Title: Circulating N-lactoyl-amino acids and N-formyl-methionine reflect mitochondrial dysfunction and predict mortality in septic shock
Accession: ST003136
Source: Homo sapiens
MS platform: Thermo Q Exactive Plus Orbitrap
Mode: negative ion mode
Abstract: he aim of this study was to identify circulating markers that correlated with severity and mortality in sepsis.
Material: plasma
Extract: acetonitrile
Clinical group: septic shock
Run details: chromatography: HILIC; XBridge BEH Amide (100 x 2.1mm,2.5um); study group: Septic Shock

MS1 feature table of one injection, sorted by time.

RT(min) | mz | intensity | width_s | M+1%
4.64 | 363.010 | 4.3e4 | 5 | -
4.64 | 274.023 | 4.0e4 | 6 | -
4.64 | 321.016 | 3.6e4 | 5 | -
4.64 | 192.088 | 3.4e4 | 11 | -
4.66 | 328.107 | 8.2e5 | 8 | 14
4.66 | 94.981 | 5.3e5 | 7 | -
4.66 | 511.107 | 3.2e5 | 6 | 21
4.66 | 102.056 | 2.6e5 | 7 | -
4.66 | 296.099 | 2.3e5 | 11 | 17
4.66 | 105.047 | 2.3e5 | 5 | -
4.66 | 529.118 | 1.4e5 | 6 | -
4.66 | 571.128 | 1.1e5 | 5 | -
4.66 | 332.145 | 1.1e5 | 7 | -
4.66 | 141.067 | 1.0e5 | 5 | -
4.66 | 195.051 | 9.1e4 | 11 | -
4.66 | 302.660 | 8.7e4 | 7 | -
4.66 | 326.124 | 8.2e4 | 7 | -
4.66 | 159.077 | 8.0e4 | 6 | -
4.66 | 76.970 | 7.8e4 | 7 | -
4.66 | 123.902 | 7.0e4 | 17 | -
4.66 | 334.127 | 6.7e4 | 7 | -
4.66 | 154.062 | 6.0e4 | 8 | -
4.66 | 186.077 | 3.9e4 | 17 | -
4.66 | 155.046 | 3.5e4 | 17 | -
4.66 | 119.045 | 3.5e4 | 12 | -
4.68 | 139.026 | 9.1e5 | 7 | -
4.68 | 416.010 | 6.4e5 | 11 | 13
4.68 | 283.030 | 3.0e5 | 6 | -
4.68 | 172.958 | 1.4e5 | 25 | -
4.68 | 178.072 | 1.4e5 | 6 | -
4.68 | 210.077 | 1.1e5 | 6 | -
4.68 | 282.033 | 8.0e4 | 6 | -
4.68 | 325.076 | 5.0e4 | 15 | -
4.70 | 103.004 | 6.5e5 | 18 | -
4.70 | 213.113 | 1.7e5 | 5 | -
4.70 | 331.070 | 9.1e4 | 8 | -
4.70 | 372.097 | 7.6e4 | 11 | -
4.70 | 225.088 | 5.4e4 | 9 | -
4.72 | 247.040 | 9.2e4 | 11 | -
4.72 | 141.011 | 3.6e4 | 9 | -
4.74 | 204.014 | 3.7e5 | 12 | -
4.74 | 226.058 | 2.3e5 | 8 | -
4.74 | 283.078 | 1.9e5 | 5 | -
4.74 | 142.087 | 1.7e5 | 6 | -
4.74 | 599.050 | 1.1e5 | 6 | -
4.74 | 266.014 | 8.5e4 | 9 | -
4.74 | 272.062 | 5.4e4 | 6 | -
4.74 | 199.072 | 5.2e4 | 11 | -
4.74 | 534.061 | 3.4e4 | 5 | -
4.76 | 222.135 | 7.3e5 | 11 | 10
4.76 | 565.301 | 7.1e5 | 6 | 32
4.76 | 171.041 | 4.2e5 | 6 | -
4.76 | 577.067 | 3.9e5 | 7 | 23
4.76 | 646.321 | 3.0e5 | 5 | 40
4.76 | 403.122 | 3.0e5 | 5 | -
4.76 | 182.115 | 2.2e5 | 6 | -
4.76 | 105.047 | 2.1e5 | 36 | -
4.76 | 199.098 | 1.9e5 | 5 | -
4.76 | 182.045 | 1.4e5 | 11 | -
4.76 | 490.072 | 1.4e5 | 7 | -
4.76 | 201.113 | 1.2e5 | 5 | -
4.76 | 297.146 | 1.1e5 | 6 | -
4.76 | 259.013 | 1.0e5 | 7 | -
4.76 | 202.049 | 9.5e4 | 8 | -
4.76 | 533.077 | 8.7e4 | 8 | -
4.76 | 660.192 | 7.3e4 | 6 | -
4.76 | 211.001 | 7.0e4 | 5 | -
4.76 | 189.077 | 5.9e4 | 8 | -
4.76 | 845.195 | 5.4e4 | 7 | -
4.76 | 294.993 | 3.9e4 | 11 | -
4.76 | 162.023 | 3.7e4 | 19 | -
4.78 | 468.171 | 6.2e5 | 5 | 16
4.78 | 262.069 | 4.2e5 | 8 | 11
4.78 | 214.102 | 3.3e5 | 5 | -
4.78 | 122.000 | 2.7e5 | 7 | -
4.78 | 140.023 | 1.9e5 | 9 | -
4.78 | 163.040 | 1.6e5 | 6 | -
4.78 | 383.122 | 1.5e5 | 6 | -
4.78 | 958.885 | 1.3e5 | 9 | 36
4.78 | 343.187 | 1.2e5 | 5 | -
4.78 | 673.192 | 1.0e5 | 6 | -
4.78 | 305.039 | 9.6e4 | 5 | -
4.78 | 106.044 | 9.5e4 | 5 | -
4.78 | 504.132 | 9.1e4 | 8 | -
4.78 | 181.063 | 7.2e4 | 6 | -
4.78 | 575.102 | 7.1e4 | 7 | -
4.78 | 90.010 | 7.0e4 | 50 | -
4.78 | 107.050 | 6.8e4 | 5 | -
4.78 | 93.035 | 5.6e4 | 8 | -
4.78 | 208.061 | 5.5e4 | 5 | -
4.78 | 782.088 | 4.9e4 | 6 | -
4.78 | 401.062 | 4.4e4 | 6 | -
4.78 | 180.699 | 4.2e4 | 6 | -
4.78 | 867.177 | 4.2e4 | 6 | -
4.78 | 108.020 | 3.3e4 | 31 | -
4.80 | 365.071 | 6.8e5 | 7 | 11
4.80 | 385.088 | 5.4e5 | 7 | 12
4.80 | 360.130 | 4.2e5 | 6 | 15
4.80 | 111.031 | 3.3e5 | 9 | -
4.80 | 112.015 | 3.1e5 | 9 | -
4.80 | 322.065 | 1.8e5 | 7 | -
4.80 | 166.003 | 1.7e5 | 6 | -
4.80 | 541.265 | 1.6e5 | 7 | -
4.80 | 324.072 | 1.1e5 | 8 | -
4.80 | 277.073 | 7.2e4 | 8 | -
4.80 | 236.002 | 6.5e4 | 5 | -
4.80 | 119.050 | 5.2e4 | 9 | -
4.80 | 183.379 | 4.3e4 | 5 | -
4.80 | 410.147 | 4.1e4 | 5 | -
4.80 | 181.000 | 3.8e4 | 13 | -
4.80 | 135.971 | 3.6e4 | 22 | -
4.82 | 592.074 | 5.5e5 | 7 | 21
4.82 | 403.027 | 2.0e5 | 8 | -
4.82 | 217.083 | 1.4e5 | 7 | -
4.82 | 590.109 | 1.3e5 | 5 | -
4.82 | 82.954 | 1.1e5 | 22 | -
4.82 | 608.048 | 1.0e5 | 6 | -
4.82 | 797.095 | 8.9e4 | 6 | -
4.82 | 307.084 | 8.6e4 | 7 | -
4.82 | 467.090 | 6.5e4 | 7 | -
4.82 | 148.040 | 6.5e4 | 21 | -
4.82 | 267.010 | 6.2e4 | 8 | -
4.82 | 238.025 | 5.8e4 | 7 | -
4.82 | 88.988 | 5.6e4 | 9 | -
4.82 | 94.005 | 4.8e4 | 39 | -
4.82 | 244.006 | 4.7e4 | 8 | -
4.82 | 118.005 | 4.3e4 | 33 | -
4.82 | 278.043 | 4.2e4 | 5 | -
4.84 | 264.035 | 5.1e5 | 8 | 7
4.84 | 404.990 | 3.8e5 | 5 | -
4.84 | 426.972 | 3.2e5 | 5 | -
4.84 | 339.092 | 3.1e5 | 9 | -
4.84 | 239.991 | 2.4e5 | 8 | -
4.84 | 445.011 | 1.2e5 | 5 | -
4.84 | 194.906 | 9.8e4 | 14 | -
4.84 | 469.056 | 9.6e4 | 6 | -
4.84 | 182.112 | 9.1e4 | 8 | -
4.84 | 171.066 | 8.2e4 | 6 | -
4.84 | 241.987 | 7.3e4 | 6 | -
4.84 | 89.027 | 7.1e4 | 11 | -
4.84 | 339.056 | 6.4e4 | 9 | -
4.84 | 281.957 | 6.4e4 | 7 | -
4.84 | 84.029 | 5.5e4 | 40 | -
4.84 | 182.054 | 4.4e4 | 7 | -
4.86 | 200.968 | 5.6e5 | 7 | -
4.86 | 221.951 | 3.9e5 | 6 | -
4.86 | 534.049 | 3.4e5 | 4 | -
4.86 | 134.028 | 3.4e5 | 6 | -
4.86 | 145.014 | 3.3e5 | 13 | -
4.86 | 79.957 | 2.4e5 | 6 | -
4.86 | 368.948 | 1.8e5 | 5 | -
4.86 | 397.115 | 1.2e5 | 15 | -
4.86 | 218.033 | 1.0e5 | 7 | -
4.86 | 379.069 | 1.0e5 | 9 | -
4.86 | 145.062 | 9.0e4 | 11 | -
4.86 | 286.017 | 8.9e4 | 5 | -
4.86 | 156.012 | 8.8e4 | 75 | -
4.86 | 203.961 | 8.8e4 | 6 | -
4.86 | 111.929 | 8.1e4 | 7 | -
4.86 | 143.071 | 8.0e4 | 43 | -
4.86 | 181.948 | 7.5e4 | 12 | -
4.86 | 102.064 | 7.0e4 | 55 | -
4.86 | 84.951 | 4.3e4 | 14 | -
4.86 | 217.036 | 3.7e4 | 6 | -
4.86 | 135.045 | 3.6e4 | 14 | -
4.86 | 373.044 | 3.5e4 | 6 | -
4.88 | 198.075 | 4.7e5 | 7 | -
4.88 | 346.966 | 4.6e5 | 6 | -
4.88 | 136.007 | 3.6e5 | 8 | -
4.88 | 296.135 | 3.4e5 | 6 | -
4.88 | 204.088 | 2.9e5 | 5 | -
4.88 | 112.937 | 2.6e5 | 8 | -
4.88 | 80.965 | 1.8e5 | 8 | -
4.88 | 333.056 | 1.7e5 | 7 | -
4.88 | 109.041 | 1.0e5 | 50 | -
4.88 | 120.012 | 9.8e4 | 6 | -
4.88 | 74.007 | 8.9e4 | 6 | -
4.88 | 122.024 | 7.8e4 | 14 | -
4.88 | 156.064 | 7.0e4 | 7 | -
4.88 | 127.015 | 5.8e4 | 48 | -
4.88 | 348.962 | 5.3e4 | 5 | -
4.88 | 213.078 | 3.5e4 | 12 | -
4.90 | 227.961 | 6.4e5 | 6 | -
4.90 | 257.078 | 5.2e5 | 6 | -
4.90 | 98.025 | 5.2e5 | 7 | -
4.90 | 74.025 | 5.0e5 | 7 | -
4.90 | 134.895 | 4.2e5 | 8 | -
4.90 | 307.047 | 3.8e5 | 6 | -
4.90 | 476.025 | 3.5e5 | 6 | -
4.90 | 189.040 | 3.4e5 | 6 | -
4.90 | 156.053 | 2.3e5 | 15 | -
4.90 | 104.036 | 1.9e5 | 6 | -
4.90 | 136.891 | 1.4e5 | 7 | -
4.90 | 92.026 | 1.4e5 | 44 | -
4.90 | 135.012 | 1.3e5 | 5 | -
4.90 | 334.095 | 1.3e5 | 6 | -
4.90 | 84.046 | 1.3e5 | 7 | -
4.90 | 623.021 | 9.5e4 | 5 | -
4.90 | 278.981 | 8.2e4 | 9 | -
4.90 | 147.043 | 7.4e4 | 6 | -
